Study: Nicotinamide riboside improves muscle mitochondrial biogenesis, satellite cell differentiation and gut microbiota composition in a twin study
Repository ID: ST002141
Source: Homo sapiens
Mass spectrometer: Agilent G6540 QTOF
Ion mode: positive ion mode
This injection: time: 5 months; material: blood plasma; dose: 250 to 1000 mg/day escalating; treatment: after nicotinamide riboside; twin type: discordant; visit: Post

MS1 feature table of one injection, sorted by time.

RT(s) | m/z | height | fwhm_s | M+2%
675 | 133.078 | 3.8e2 | 13 | -
675 | 256.176 | 9.5e2 | 6 | -
675 | 325.202 | 8.1e2 | 16 | -
675 | 226.123 | 7.2e2 | 9 | -
675 | 388.253 | 6.8e2 | 16 | -
675 | 123.055 | 6.6e2 | 9 | -
675 | 181.132 | 6.3e2 | 9 | -
675 | 319.285 | 5.8e2 | 13 | -
675 | 209.164 | 5.0e2 | 5 | -
675 | 228.230 | 4.2e2 | 5 | -
676 | 195.184 | 8.3e2 | 9 | -
676 | 176.144 | 6.6e2 | 2 | -
676 | 228.234 | 4.7e2 | 4 | -
676 | 306.277 | 4.1e2 | 11 | -
676 | 432.279 | 7.5e2 | 7 | -
676 | 326.341 | 5.6e2 | 3 | -
676 | 213.193 | 5.2e2 | 15 | -
676 | 223.216 | 4.9e2 | 21 | -
677 | 227.174 | 1.9e3 | 25 | -
677 | 432.285 | 7.0e2 | 8 | -
677 | 243.207 | 6.7e2 | 21 | -
677 | 337.324 | 6.5e2 | 5 | -
677 | 672.521 | 5.4e2 | 4 | -
677 | 294.255 | 4.9e2 | 6 | -
678 | 213.144 | 9.0e2 | 32 | -
678 | 172.169 | 5.4e2 | 13 | -
678 | 454.379 | 4.8e2 | 6 | -
678 | 572.451 | 4.2e2 | 8 | -
678 | 290.284 | 6.7e2 | 9 | -
678 | 410.347 | 5.1e2 | 14 | -
679 | 226.180 | 1.9e3 | 67 | -
679 | 195.147 | 8.5e2 | 9 | -
679 | 297.242 | 6.3e2 | 27 | -
679 | 758.568 | 5.4e2 | 21 | -
679 | 440.381 | 5.4e2 | 9 | -
679 | 300.290 | 5.3e2 | 5 | -
679 | 716.547 | 4.8e2 | 12 | -
679 | 164.144 | 4.7e2 | 6 | -
679 | 564.361 | 4.0e2 | 9 | -
679 | 484.385 | 4.1e2 | 6 | -
680 | 300.202 | 7.9e2 | 17 | -
680 | 193.143 | 7.0e2 | 9 | -
680 | 262.255 | 6.0e2 | 4 | -
680 | 462.324 | 5.7e2 | 4 | -
680 | 313.328 | 5.7e2 | 18 | -
680 | 283.174 | 5.6e2 | 8 | -
680 | 193.156 | 5.1e2 | 9 | -
680 | 394.312 | 5.1e2 | 6 | -
680 | 206.139 | 5.0e2 | 4 | -
681 | 245.194 | 6.5e2 | 23 | -
681 | 153.138 | 6.1e2 | 7 | -
681 | 746.560 | 5.6e2 | 21 | -
681 | 110.059 | 5.1e2 | 13 | -
681 | 178.123 | 4.6e2 | 6 | -
681 | 107.071 | 4.4e2 | 5 | -
681 | 318.026 | 3.9e2 | 15 | -
681 | 237.232 | 9.0e2 | 7 | -
681 | 383.400 | 4.0e2 | 15 | -
681 | 407.338 | 4.0e2 | 6 | -
681 | 732.546 | 3.9e2 | 30 | -
682 | 138.102 | 6.5e2 | 9 | -
682 | 388.258 | 6.3e2 | 7 | -
682 | 251.155 | 6.1e2 | 7 | -
682 | 396.356 | 4.9e2 | 7 | -
682 | 89.060 | 4.5e2 | 9 | -
682 | 157.134 | 5.3e2 | 5 | -
682 | 367.377 | 4.8e2 | 13 | -
682 | 453.353 | 4.0e2 | 4 | -
683 | 208.169 | 5.2e2 | 33 | -
683 | 143.154 | 4.9e2 | 7 | -
683 | 309.227 | 4.9e2 | 16 | -
683 | 200.127 | 3.8e2 | 18 | -
684 | 665.454 | 6.8e2 | 10 | -
684 | 251.182 | 5.2e2 | 6 | -
684 | 325.204 | 5.2e2 | 7 | -
684 | 432.282 | 4.1e2 | 12 | -
684 | 327.201 | 3.9e2 | 6 | -
684 | 437.372 | 3.8e2 | 11 | -
684 | 337.329 | 8.1e2 | 13 | -
684 | 528.433 | 7.4e2 | 9 | -
684 | 396.360 | 7.4e2 | 9 | -
684 | 124.039 | 6.0e2 | 4 | -
685 | 347.315 | 5.3e2 | 12 | -
685 | 199.181 | 4.2e2 | 8 | -
685 | 341.359 | 4.1e2 | 5 | -
685 | 268.228 | 3.9e2 | 11 | -
686 | 272.257 | 7.0e2 | 11 | -
686 | 364.306 | 5.7e2 | 10 | -
686 | 508.543 | 4.5e2 | 24 | -
686 | 200.200 | 4.1e2 | 10 | -
686 | 402.354 | 3.8e2 | 12 | -
686 | 244.264 | 7.6e2 | 5 | -
686 | 454.373 | 5.9e2 | 3 | -
686 | 267.203 | 4.6e2 | 4 | -
686 | 356.313 | 4.0e2 | 18 | -
687 | 227.171 | 1.7e3 | 18 | -
687 | 309.298 | 9.5e2 | 17 | -
687 | 300.203 | 6.9e2 | 21 | -
687 | 237.235 | 6.2e2 | 6 | -
687 | 542.430 | 4.5e2 | 16 | -
687 | 440.373 | 3.9e2 | 4 | -
687 | 239.149 | 1.1e3 | 39 | -
687 | 72.044 | 8.9e2 | 8 | -
687 | 169.086 | 5.7e2 | 36 | -
687 | 267.228 | 5.3e2 | 3 | -
688 | 316.321 | 9.3e2 | 23 | -
688 | 277.200 | 7.4e2 | 23 | -
688 | 133.080 | 6.6e2 | 17 | -
688 | 319.284 | 5.8e2 | 32 | -
688 | 228.229 | 5.4e2 | 10 | -
688 | 211.171 | 4.8e2 | 6 | -
688 | 225.194 | 4.2e2 | 13 | -
688 | 163.131 | 3.9e2 | 21 | -
689 | 224.128 | 6.4e2 | 13 | -
689 | 354.336 | 6.3e2 | 5 | -
689 | 392.288 | 5.9e2 | 23 | -
689 | 156.138 | 4.0e2 | 10 | -
689 | 267.171 | 4.0e2 | 9 | -
689 | 325.200 | 7.0e2 | 6 | -
689 | 235.134 | 6.0e2 | 9 | -
689 | 234.096 | 5.8e2 | 4 | -
689 | 240.196 | 5.7e2 | 10 | -
689 | 601.469 | 5.4e2 | 16 | -
689 | 193.158 | 5.3e2 | 6 | -
690 | 243.205 | 7.7e2 | 4 | -
690 | 280.238 | 7.3e2 | 12 | -
690 | 391.341 | 1.1e3 | 10 | -
690 | 223.989 | 4.8e2 | 20 | -
690 | 89.059 | 4.7e2 | 13 | -
690 | 126.110 | 4.0e2 | 14 | -
691 | 262.253 | 8.9e2 | 5 | -
691 | 112.040 | 5.9e2 | 27 | -
692 | 139.050 | 1.2e3 | 14 | -
692 | 237.231 | 7.5e2 | 4 | -
692 | 300.291 | 4.8e2 | 10 | -
692 | 676.678 | 4.6e2 | 29 | -
692 | 225.123 | 4.0e2 | 6 | -
692 | 226.122 | 4.8e2 | 9 | -
692 | 256.230 | 4.2e2 | 4 | -
693 | 628.499 | 9.3e2 | 46 | -
693 | 337.325 | 7.3e2 | 6 | -
693 | 645.498 | 4.7e2 | 22 | -
693 | 258.206 | 4.4e2 | 5 | -
693 | 309.301 | 7.3e2 | 4 | -
693 | 110.059 | 6.1e2 | 10 | -
694 | 237.233 | 7.5e2 | 10 | -
694 | 216.196 | 5.2e2 | 23 | -
694 | 153.138 | 4.2e2 | 16 | -
695 | 214.180 | 8.1e2 | 12 | -
695 | 211.172 | 5.4e2 | 4 | -
695 | 193.142 | 9.9e2 | 23 | -
695 | 454.373 | 5.9e2 | 8 | -
695 | 224.133 | 4.5e2 | 4 | -
695 | 356.076 | 4.2e2 | 5 | -
696 | 227.175 | 1.8e3 | 7 | -
696 | 615.486 | 8.7e2 | 42 | -
696 | 337.329 | 6.4e2 | 5 | -
696 | 229.121 | 4.0e2 | 6 | -
697 | 365.343 | 7.8e2 | 26 | -
697 | 195.185 | 7.1e2 | 46 | -
697 | 209.162 | 6.5e2 | 25 | -
697 | 193.147 | 4.9e2 | 7 | -
697 | 107.070 | 4.8e2 | 18 | -
697 | 230.174 | 4.5e2 | 12 | -
697 | 243.207 | 8.0e2 | 21 | -
697 | 371.326 | 5.6e2 | 16 | -
697 | 563.466 | 4.9e2 | 4 | -
697 | 182.985 | 4.7e2 | 17 | -
697 | 256.225 | 4.0e2 | 6 | -
698 | 134.096 | 7.8e2 | 6 | -
698 | 352.316 | 7.0e2 | 6 | -
698 | 256.175 | 4.5e2 | 10 | -
698 | 786.203 | 4.1e2 | 16 | -
698 | 356.080 | 4.0e2 | 5 | -
698 | 208.133 | 3.9e2 | 8 | -
698 | 378.325 | 1.1e3 | 42 | -
698 | 372.273 | 8.3e2 | 10 | -
698 | 255.208 | 4.5e2 | 3 | -
699 | 497.424 | 1.2e3 | 29 | -
699 | 164.144 | 6.4e2 | 11 | -
699 | 111.054 | 6.1e2 | 5 | -
699 | 142.123 | 4.7e2 | 9 | -
700 | 440.383 | 8.4e2 | 5 | -
700 | 325.202 | 6.5e2 | 15 | -
700 | 223.217 | 5.4e2 | 10 | -
700 | 454.378 | 5.3e2 | 7 | -
700 | 732.543 | 4.3e2 | 16 | -
700 | 153.101 | 4.0e2 | 9 | -
700 | 343.296 | 7.5e2 | 21 | -
700 | 251.153 | 5.9e2 | 16 | -
700 | 210.155 | 4.6e2 | 7 | -
700 | 103.050 | 4.2e2 | 12 | -
700 | 356.319 | 4.1e2 | 9 | -
700 | 197.128 | 4.0e2 | 8 | -
701 | 213.142 | 6.7e2 | 3 | -
701 | 223.989 | 6.0e2 | 13 | -
701 | 498.402 | 5.8e2 | 33 | -
701 | 157.170 | 5.6e2 | 8 | -
701 | 228.159 | 5.3e2 | 9 | -
701 | 123.056 | 5.1e2 | 12 | -
701 | 484.409 | 4.7e2 | 2 | -
702 | 172.133 | 5.2e2 | 16 | -
702 | 300.199 | 5.0e2 | 5 | -
703 | 394.165 | 7.8e2 | 21 | -
703 | 601.471 | 5.2e2 | 16 | -
703 | 110.059 | 5.0e2 | 6 | -
703 | 393.325 | 4.3e2 | 5 | -
703 | 128.070 | 4.1e2 | 10 | -
703 | 235.132 | 3.9e2 | 4 | -
703 | 237.231 | 8.1e2 | 6 | -
703 | 364.307 | 7.9e2 | 8 | -
703 | 167.153 | 5.8e2 | 13 | -
703 | 295.224 | 4.3e2 | 4 | -
703 | 170.154 | 3.8e2 | 12 | -
703 | 209.200 | 3.8e2 | 6 | -
704 | 688.520 | 7.1e2 | 14 | -
704 | 234.098 | 6.5e2 | 18 | -
704 | 92.933 | 5.8e2 | 35 | -
704 | 356.076 | 5.1e2 | 10 | -
704 | 183.100 | 4.3e2 | 8 | -
704 | 924.014 | 4.3e2 | 29 | -
704 | 147.055 | 4.2e2 | 17 | -
704 | 311.182 | 3.8e2 | 4 | -
704 | 149.023 | 5.0e2 | 9 | -
704 | 174.125 | 4.0e2 | 5 | -
704 | 341.131 | 3.8e2 | 10 | -
705 | 229.199 | 1.6e3 | 32 | -
705 | 385.351 | 6.6e2 | 8 | -
705 | 347.314 | 5.5e2 | 16 | -
705 | 153.139 | 5.0e2 | 22 | -
705 | 224.134 | 4.7e2 | 2 | -
705 | 708.515 | 4.5e2 | 9 | -
705 | 240.086 | 3.9e2 | 4 | -
706 | 422.351 | 6.0e2 | 5 | -
706 | 172.133 | 5.5e2 | 13 | -
706 | 703.539 | 5.0e2 | 12 | -
706 | 197.129 | 4.3e2 | 7 | -
706 | 352.322 | 5.2e2 | 15 | -
706 | 256.175 | 4.9e2 | 4 | -
706 | 167.117 | 4.8e2 | 5 | -
706 | 410.347 | 4.6e2 | 26 | -
706 | 542.432 | 4.2e2 | 3 | -
706 | 732.541 | 4.1e2 | 4 | -
707 | 358.093 | 1.4e3 | 32 | -
707 | 547.398 | 5.9e2 | 15 | -
708 | 385.353 | 7.8e2 | 2 | -
708 | 337.326 | 7.0e2 | 9 | -
708 | 172.097 | 6.9e2 | 4 | -
708 | 325.203 | 5.7e2 | 7 | -
708 | 267.173 | 5.0e2 | 5 | -
708 | 283.280 | 4.7e2 | 7 | -
708 | 251.157 | 7.2e2 | 16 | -
708 | 372.347 | 7.1e2 | 13 | -
708 | 258.208 | 5.2e2 | 12 | -
708 | 198.158 | 4.4e2 | 7 | -
709 | 318.315 | 5.5e2 | 7 | -
709 | 396.354 | 4.1e2 | 14 | -
709 | 199.182 | 8.2e2 | 3 | -
709 | 383.398 | 5.3e2 | 28 | -
709 | 156.138 | 4.8e2 | 20 | -
709 | 174.127 | 4.2e2 | 4 | -
710 | 199.129 | 1.3e3 | 43 | -
710 | 334.308 | 9.6e2 | 13 | -
710 | 313.328 | 6.6e2 | 20 | -
710 | 172.170 | 6.0e2 | 13 | -
710 | 126.109 | 4.2e2 | 27 | -
710 | 240.193 | 4.1e2 | 7 | -
710 | 211.141 | 3.9e2 | 4 | -
711 | 306.279 | 7.3e2 | 4 | -
711 | 133.077 | 6.6e2 | 16 | -
711 | 155.117 | 6.5e2 | 10 | -
711 | 528.424 | 5.3e2 | 7 | -
711 | 111.056 | 4.3e2 | 6 | -
711 | 210.163 | 4.3e2 | 3 | -
711 | 223.216 | 4.9e2 | 13 | -
711 | 312.157 | 4.7e2 | 7 | -
711 | 300.290 | 3.9e2 | 24 | -
712 | 354.337 | 6.9e2 | 38 | -
712 | 235.133 | 5.2e2 | 6 | -
712 | 89.059 | 5.0e2 | 4 | -
712 | 279.156 | 4.7e2 | 7 | -
712 | 393.319 | 4.3e2 | 8 | -
712 | 171.102 | 4.1e2 | 5 | -
712 | 211.170 | 6.4e2 | 14 | -
712 | 227.211 | 5.9e2 | 4 | -
712 | 252.205 | 4.0e2 | 6 | -
713 | 237.231 | 6.1e2 | 4 | -
713 | 256.262 | 5.7e2 | 9 | -
713 | 369.348 | 4.8e2 | 6 | -
713 | 110.060 | 4.5e2 | 10 | -
713 | 209.200 | 4.3e2 | 4 | -
713 | 572.455 | 3.9e2 | 14 | -
714 | 152.117 | 6.1e2 | 24 | -
714 | 185.164 | 4.5e2 | 13 | -
714 | 318.024 | 4.3e2 | 5 | -
714 | 241.173 | 4.1e2 | 5 | -
714 | 147.091 | 4.0e2 | 33 | -
714 | 484.405 | 5.3e2 | 9 | -
714 | 343.295 | 5.0e2 | 10 | -
714 | 138.102 | 4.3e2 | 4 | -
715 | 226.123 | 5.6e2 | 13 | -
715 | 350.292 | 4.7e2 | 5 | -
715 | 268.227 | 4.3e2 | 6 | -
715 | 453.351 | 4.0e2 | 9 | -
715 | 437.366 | 3.9e2 | 6 | -
715 | 122.080 | 1.1e3 | 6 | -
715 | 347.314 | 6.5e2 | 12 | -
715 | 234.099 | 4.9e2 | 8 | -
715 | 392.289 | 4.0e2 | 7 | -
716 | 440.384 | 1.0e3 | 6 | -
716 | 396.347 | 4.1e2 | 7 | -
717 | 242.220 | 6.6e2 | 9 | -
717 | 406.206 | 5.1e2 | 4 | -
717 | 322.285 | 9.9e2 | 53 | -
717 | 209.163 | 6.6e2 | 4 | -
717 | 230.177 | 6.4e2 | 5 | -
717 | 601.467 | 5.3e2 | 6 | -
717 | 240.200 | 4.4e2 | 6 | -
717 | 223.989 | 4.4e2 | 6 | -
717 | 152.101 | 4.2e2 | 9 | -
718 | 243.209 | 7.1e2 | 5 | -
718 | 198.186 | 4.0e2 | 3 | -
719 | 272.257 | 6.2e2 | 4 | -
719 | 169.132 | 5.6e2 | 7 | -
719 | 408.332 | 4.9e2 | 9 | -
719 | 382.337 | 4.5e2 | 6 | -
719 | 196.127 | 4.2e2 | 11 | -
719 | 615.487 | 8.2e2 | 24 | -
719 | 746.564 | 5.2e2 | 28 | -
719 | 208.135 | 4.7e2 | 4 | -
719 | 297.244 | 4.5e2 | 9 | -
720 | 644.494 | 8.7e2 | 71 | -
720 | 484.408 | 4.9e2 | 8 | -
720 | 128.072 | 4.5e2 | 7 | -
720 | 708.509 | 4.4e2 | 23 | -
720 | 267.226 | 3.8e2 | 6 | -
720 | 256.174 | 5.8e2 | 17 | -
720 | 528.431 | 5.3e2 | 12 | -
720 | 238.191 | 4.1e2 | 6 | -
721 | 496.341 | 5.8e2 | 28 | -
721 | 169.086 | 5.0e2 | 8 | -
721 | 280.238 | 4.3e2 | 9 | -
721 | 193.158 | 4.2e2 | 6 | -
722 | 127.086 | 5.5e2 | 9 | -
722 | 74.096 | 5.5e2 | 20 | -
722 | 300.225 | 4.8e2 | 3 | -
722 | 171.101 | 4.4e2 | 12 | -
722 | 211.142 | 4.2e2 | 8 | -
722 | 676.675 | 4.1e2 | 15 | -
722 | 437.373 | 3.9e2 | 3 | -
722 | 213.119 | 3.8e2 | 5 | -
722 | 184.146 | 5.6e2 | 10 | -
722 | 294.254 | 5.2e2 | 4 | -
722 | 161.070 | 4.3e2 | 5 | -
723 | 199.129 | 1.1e3 | 17 | -
723 | 364.307 | 8.9e2 | 8 | -
723 | 347.317 | 7.0e2 | 9 | -
723 | 251.153 | 6.7e2 | 4 | -
723 | 453.343 | 4.8e2 | 4 | -
723 | 369.348 | 4.6e2 | 10 | -
723 | 392.342 | 4.4e2 | 6 | -
723 | 400.217 | 4.0e2 | 6 | -
723 | 388.255 | 3.9e2 | 7 | -
723 | 251.184 | 7.8e2 | 24 | -
723 | 255.207 | 6.4e2 | 5 | -
723 | 211.167 | 5.6e2 | 3 | -
723 | 125.071 | 5.1e2 | 6 | -
723 | 604.383 | 4.5e2 | 13 | -
723 | 298.044 | 4.0e2 | 4 | -
724 | 440.355 | 5.2e2 | 4 | -
724 | 128.107 | 4.5e2 | 23 | -
724 | 508.543 | 3.9e2 | 14 | -
724 | 200.201 | 3.9e2 | 6 | -
725 | 213.143 | 8.0e2 | 10 | -
725 | 133.076 | 5.4e2 | 2 | -
725 | 290.285 | 4.5e2 | 24 | -
725 | 124.040 | 4.5e2 | 4 | -
725 | 298.247 | 4.1e2 | 9 | -
725 | 170.153 | 4.5e2 | 7 | -
726 | 114.065 | 1.0e3 | 4 | -
726 | 107.069 | 5.1e2 | 10 | -
726 | 392.290 | 4.8e2 | 20 | -
726 | 174.125 | 3.9e2 | 5 | -
726 | 396.357 | 6.3e2 | 8 | -
726 | 352.321 | 6.3e2 | 14 | -
726 | 197.128 | 6.2e2 | 12 | -
726 | 142.122 | 5.0e2 | 31 | -
726 | 116.070 | 4.9e2 | 7 | -
726 | 313.327 | 4.8e2 | 9 | -
726 | 182.985 | 4.7e2 | 6 | -
726 | 366.317 | 3.9e2 | 10 | -
727 | 378.323 | 8.4e2 | 9 | -
727 | 237.232 | 8.1e2 | 8 | -
727 | 312.158 | 6.3e2 | 11 | -
727 | 185.165 | 4.5e2 | 6 | -
728 | 172.095 | 6.0e2 | 9 | -
728 | 212.174 | 5.5e2 | 5 | -
728 | 349.294 | 5.3e2 | 40 | -
728 | 126.110 | 4.4e2 | 6 | -
728 | 157.133 | 7.6e2 | 28 | -
